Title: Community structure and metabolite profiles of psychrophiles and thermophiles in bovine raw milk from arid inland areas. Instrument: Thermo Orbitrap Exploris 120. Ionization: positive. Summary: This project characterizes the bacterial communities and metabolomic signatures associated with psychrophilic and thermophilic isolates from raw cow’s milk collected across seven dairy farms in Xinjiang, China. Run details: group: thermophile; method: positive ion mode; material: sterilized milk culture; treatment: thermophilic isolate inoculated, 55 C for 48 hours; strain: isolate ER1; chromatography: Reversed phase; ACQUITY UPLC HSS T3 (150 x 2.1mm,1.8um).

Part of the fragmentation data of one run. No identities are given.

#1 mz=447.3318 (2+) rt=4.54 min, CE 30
140.143 999
145.330 249
149.105 204
175.791 194
465.130 207
607.492 229
615.382 276

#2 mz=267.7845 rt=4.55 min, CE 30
143.094 999
174.761 707
202.108 907
237.335 701

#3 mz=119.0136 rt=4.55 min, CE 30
58.065 76
59.073 209
72.081 999

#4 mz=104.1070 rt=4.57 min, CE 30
58.065 999
99.056 228
104.107 925

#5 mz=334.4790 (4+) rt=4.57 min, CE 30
202.108 999
452.970 604

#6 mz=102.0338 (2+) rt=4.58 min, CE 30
56.965 278
58.505 45
59.049 24
59.060 159
60.044 47
61.007 28
67.510 129
70.013 300
76.515 38
79.018 999
79.520 44
81.521 254
85.028 50
88.023 229
90.526 695
91.028 36
99.033 40
99.531 117
102.034 511
110.542 44
111.039 65
122.547 67

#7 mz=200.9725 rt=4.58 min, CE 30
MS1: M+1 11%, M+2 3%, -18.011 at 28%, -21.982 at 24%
84.394 887
114.972 999

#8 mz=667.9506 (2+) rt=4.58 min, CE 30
147.763 999
162.262 814
213.401 820
298.966 807
364.999 838
388.100 810

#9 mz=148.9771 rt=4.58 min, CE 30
108.045 183
121.029 999
126.972 409

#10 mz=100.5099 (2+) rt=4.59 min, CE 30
48.668 101
54.417 85
59.060 999
60.044 102
66.163 72
70.013 93
71.538 73
79.018 180
83.863 72
88.023 134
90.526 91
175.565 76

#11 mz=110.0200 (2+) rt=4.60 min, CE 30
68.993 33
77.999 446
78.500 20
86.006 36
87.004 999
87.505 45
88.004 78
88.509 21
89.507 552
90.008 41
96.009 24
98.014 25
98.512 571
99.013 47
99.512 91
110.020 464
113.964 256
118.528 32
131.974 145
154.990 81

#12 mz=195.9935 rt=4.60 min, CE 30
92.967 220
113.940 153
126.972 274
130.860 160
131.951 340
153.077 999
172.161 149

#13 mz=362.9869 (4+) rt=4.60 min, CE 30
202.108 999
285.187 899
844.018 924

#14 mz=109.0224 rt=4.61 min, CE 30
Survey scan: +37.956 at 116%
42.034 195
68.993 21
77.001 40
77.999 355
86.006 91
87.004 999
96.009 48

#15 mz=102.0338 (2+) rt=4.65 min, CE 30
56.965 289
58.505 52
59.049 23
59.060 164
60.044 53
61.007 33
67.510 127
70.013 284
76.515 32
79.018 999
79.520 45
81.521 268
85.028 52
88.023 215
90.526 681
91.028 40
99.034 36
99.531 105
102.034 565
110.542 62
111.039 83
122.547 75

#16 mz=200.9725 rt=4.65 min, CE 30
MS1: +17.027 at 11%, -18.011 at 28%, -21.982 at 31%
55.636 737
76.410 588
114.971 999
158.962 751

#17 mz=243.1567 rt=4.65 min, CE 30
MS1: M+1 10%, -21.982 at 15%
57.172 36
84.812 43
127.648 46
243.157 999

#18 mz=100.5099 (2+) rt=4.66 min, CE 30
56.965 76
59.060 999
60.045 135
64.370 68
79.018 96
82.003 67
88.899 67
90.525 84
91.216 61
98.414 60

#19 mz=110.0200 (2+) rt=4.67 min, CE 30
68.993 35
77.999 436
78.500 24
86.006 38
87.004 999
87.505 55
88.004 81
89.507 553
90.008 35
96.009 24
97.514 23
98.014 28
98.512 587
99.013 50
99.512 92
110.020 469
113.964 262
118.528 32
131.974 149
154.990 90

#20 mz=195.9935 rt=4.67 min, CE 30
45.034 31
53.910 21
55.065 21
126.972 36
131.951 32
150.019 112
153.077 191
168.029 999
169.033 45

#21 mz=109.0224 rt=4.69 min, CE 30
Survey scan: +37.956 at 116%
42.034 184
77.001 44
77.999 357
86.006 102
87.004 999
96.009 43

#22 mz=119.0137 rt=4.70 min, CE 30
58.065 49
59.073 143
72.081 999
73.084 83
76.051 45
97.075 46
105.078 43

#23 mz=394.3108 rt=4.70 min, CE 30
51.058 91
58.065 81
123.117 118
332.354 91
394.310 999

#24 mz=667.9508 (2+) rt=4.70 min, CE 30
181.528 944
321.097 863
324.278 880
517.351 905
590.907 999

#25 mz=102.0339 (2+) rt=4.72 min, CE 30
56.965 301
58.505 59
59.060 188
60.044 48
61.007 42
67.510 135
70.013 303
76.515 32
79.018 999
79.520 40
81.521 287
85.028 49
88.023 236
90.526 756
91.028 50
99.033 30
99.531 128
102.034 650
110.541 67
111.039 96
122.547 92

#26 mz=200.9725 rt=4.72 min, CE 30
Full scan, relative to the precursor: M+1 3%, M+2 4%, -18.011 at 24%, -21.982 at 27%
45.635 515
48.631 472
96.513 503
114.971 999
119.586 496

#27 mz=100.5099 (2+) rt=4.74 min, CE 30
59.060 999
67.529 56
73.429 49
79.018 284
83.085 55
88.024 66
90.526 93
96.761 56

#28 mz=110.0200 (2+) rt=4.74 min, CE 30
68.993 32
77.999 452
78.500 21
86.006 43
87.004 999
87.505 53
88.004 84
89.507 517
90.008 37
96.009 24
98.014 24
98.512 558
99.014 42
99.512 84
110.020 442
113.964 254
118.528 30
131.974 139
154.990 79

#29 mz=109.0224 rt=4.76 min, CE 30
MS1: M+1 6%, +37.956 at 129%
42.034 208
68.993 22
77.001 39
77.999 407
86.006 100
87.004 999
96.009 41

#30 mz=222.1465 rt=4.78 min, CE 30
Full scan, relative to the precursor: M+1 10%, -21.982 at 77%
58.065 999
119.049 897
163.039 764
172.870 400
178.123 715
222.148 839

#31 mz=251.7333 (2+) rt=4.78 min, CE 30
57.070 303
58.065 107
59.049 37
123.117 67
140.144 36
155.975 55
159.126 203
159.627 29
178.992 41
193.085 109
195.671 999
196.172 241
216.185 35
251.733 73
277.215 46
284.904 78
317.245 39
373.307 284
374.311 57
390.335 402
390.395 28
391.334 83

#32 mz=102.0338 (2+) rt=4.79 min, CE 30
56.965 303
58.505 43
59.060 204
60.044 61
61.007 41
67.510 111
70.013 286
76.515 34
79.018 999
79.520 32
81.521 317
85.028 57
88.023 221
90.526 753
91.028 37
99.034 32
99.531 153
102.034 707
110.542 66
111.039 98
122.547 106
131.055 23

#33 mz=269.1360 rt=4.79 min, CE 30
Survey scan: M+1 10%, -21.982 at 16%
56.615 86
59.525 81
150.561 86
151.219 80
165.420 80
175.193 79
184.538 83
269.136 999

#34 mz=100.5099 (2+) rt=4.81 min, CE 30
59.060 999
60.044 140
70.013 63
70.553 62
79.018 202
81.521 62
88.022 68
90.526 83
109.724 62
118.390 62
152.710 58

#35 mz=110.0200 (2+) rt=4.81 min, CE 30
68.993 39
77.999 451
78.500 24
86.006 36
87.004 999
87.505 54
88.004 87
89.507 556
90.008 42
90.507 21
96.009 26
98.014 26
98.512 618
99.014 48
99.512 85
110.020 497
113.964 275
118.528 29
131.974 153
154.990 90

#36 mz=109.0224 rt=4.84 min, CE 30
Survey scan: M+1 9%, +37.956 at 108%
42.034 197
68.993 23
77.001 35
77.999 374
86.006 87
87.004 999
96.009 39

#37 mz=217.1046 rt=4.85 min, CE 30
54.240 137
62.502 118
65.910 114
67.629 136
105.463 123
217.105 999

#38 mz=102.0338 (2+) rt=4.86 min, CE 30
56.965 192
58.505 100
59.060 137
60.045 29
61.008 32
67.510 131
70.013 347
76.515 28
79.018 999
79.520 40
81.521 103
85.029 37
88.023 252
90.526 337
99.531 65
102.034 77

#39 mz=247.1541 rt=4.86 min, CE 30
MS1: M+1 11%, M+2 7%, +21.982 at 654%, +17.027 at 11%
124.087 999
145.489 163
161.577 178

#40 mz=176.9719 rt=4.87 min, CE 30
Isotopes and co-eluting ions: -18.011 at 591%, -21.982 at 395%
41.142 557
51.021 654
54.304 594
91.507 594
114.971 999
127.705 673

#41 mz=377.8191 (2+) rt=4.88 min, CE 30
83.891 139
84.081 276
92.753 158
102.092 263
104.132 190
123.117 236
162.847 151
184.134 664
190.641 160
234.178 999
234.680 387
245.028 140
284.187 162
302.196 384
303.198 180
327.228 163

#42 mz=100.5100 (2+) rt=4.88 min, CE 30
50.654 44
54.386 49
59.060 999
60.045 112
78.960 46
79.018 203
82.328 47
90.526 100

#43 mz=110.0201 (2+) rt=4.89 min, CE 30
68.993 33
77.999 434
78.500 21
86.006 36
87.004 999
87.505 45
88.004 80
89.507 533
90.008 39
96.009 24
97.514 22
98.014 30
98.512 599
99.013 46
99.512 103
110.020 489
113.964 255
118.528 28
131.974 141
154.990 86

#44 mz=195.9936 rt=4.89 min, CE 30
45.034 144
81.970 99
92.967 149
113.940 112
126.972 181
136.047 154
153.078 999
154.080 157

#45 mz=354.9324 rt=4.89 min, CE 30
57.085 222
103.075 999
195.016 252
290.888 246
308.901 559

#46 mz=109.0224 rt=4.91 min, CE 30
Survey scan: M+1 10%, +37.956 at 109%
42.034 181
77.001 37
77.999 360
86.006 88
87.004 999
96.009 39

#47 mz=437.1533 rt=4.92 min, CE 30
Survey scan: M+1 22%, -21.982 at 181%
123.600 222
194.115 447
234.407 267
437.154 999

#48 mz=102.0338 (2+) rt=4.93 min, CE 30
56.965 323
58.505 51
59.060 288
60.044 69
61.007 38
67.510 125
70.013 296
76.515 42
79.018 999
79.520 42
81.521 314
85.028 55
88.023 241
90.526 860
91.028 41
99.033 32
99.531 157
102.034 805
110.542 71
111.039 149
122.547 140

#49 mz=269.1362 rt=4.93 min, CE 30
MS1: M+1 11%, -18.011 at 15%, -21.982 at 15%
50.100 188
64.577 179
99.938 188
113.819 175
269.136 999

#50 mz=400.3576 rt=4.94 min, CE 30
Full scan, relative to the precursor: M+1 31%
256.191 41
346.991 34
386.773 36
400.358 999

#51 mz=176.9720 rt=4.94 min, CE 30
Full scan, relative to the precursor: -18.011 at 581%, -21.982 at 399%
45.115 948
47.197 973
48.094 824
56.738 846
132.747 999
144.487 823

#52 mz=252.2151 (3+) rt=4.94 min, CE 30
155.923 766
189.160 999
247.467 753
284.903 922

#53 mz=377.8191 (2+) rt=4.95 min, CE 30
84.081 185
102.091 314
112.810 49
123.117 171
145.128 52
146.997 53
149.079 52
166.159 81
234.178 999
234.680 243
284.186 214
288.289 79
292.221 65
302.197 381
424.306 77

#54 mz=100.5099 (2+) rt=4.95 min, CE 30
56.965 68
59.060 999
60.044 118
64.685 56
79.018 124
88.023 73

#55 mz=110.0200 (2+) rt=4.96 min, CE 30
68.993 35
77.999 435
78.500 24
86.006 36
86.506 21
87.004 999
87.505 50
88.004 100
89.507 595
90.008 45
90.507 26
96.009 25
97.514 23
98.014 27
98.512 636
99.013 48
99.512 116
110.020 550
113.964 272
118.528 33
131.974 150
154.990 98

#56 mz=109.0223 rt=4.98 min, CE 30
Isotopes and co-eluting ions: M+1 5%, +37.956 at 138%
42.034 194
68.993 25
77.001 36
77.999 386
86.006 95
87.004 999
96.009 36
109.022 22

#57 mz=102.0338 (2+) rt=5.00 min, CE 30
56.965 325
58.505 47
59.060 338
60.044 71
61.007 36
67.510 137
70.013 299
76.515 34
79.018 999
79.520 36
81.521 362
85.028 63
88.023 241
90.526 868
91.028 52
99.034 23
99.531 171
102.034 869
110.542 93
111.039 139
122.547 145
131.055 23

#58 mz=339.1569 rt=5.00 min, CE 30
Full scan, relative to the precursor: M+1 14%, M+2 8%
57.070 360
69.070 298
83.086 438
97.101 377
169.966 284
197.250 344
253.268 307
263.068 276
339.157 999

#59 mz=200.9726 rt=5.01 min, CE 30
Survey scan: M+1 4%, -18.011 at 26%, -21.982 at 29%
57.443 938
57.588 994
66.993 981
70.546 999
91.199 903

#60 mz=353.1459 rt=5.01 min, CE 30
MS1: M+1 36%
53.919 71
57.019 58
79.040 62
103.076 94
280.750 68
353.145 999

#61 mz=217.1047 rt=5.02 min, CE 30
54.132 131
55.201 137
68.750 145
133.729 146
145.588 126
159.892 156
217.105 999

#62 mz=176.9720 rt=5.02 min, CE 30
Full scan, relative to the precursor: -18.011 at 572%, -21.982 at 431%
46.017 736
78.387 729
111.866 986
114.972 999
119.201 736

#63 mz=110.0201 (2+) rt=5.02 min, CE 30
68.993 36
77.999 456
86.006 39
87.004 999
87.505 52
88.004 136
88.509 23
89.507 586
90.008 47
90.507 32
96.009 27
97.009 27
97.514 23
98.014 25
98.512 660
99.013 47
99.512 141
110.020 583
113.964 273
118.528 35
131.974 146
154.990 93
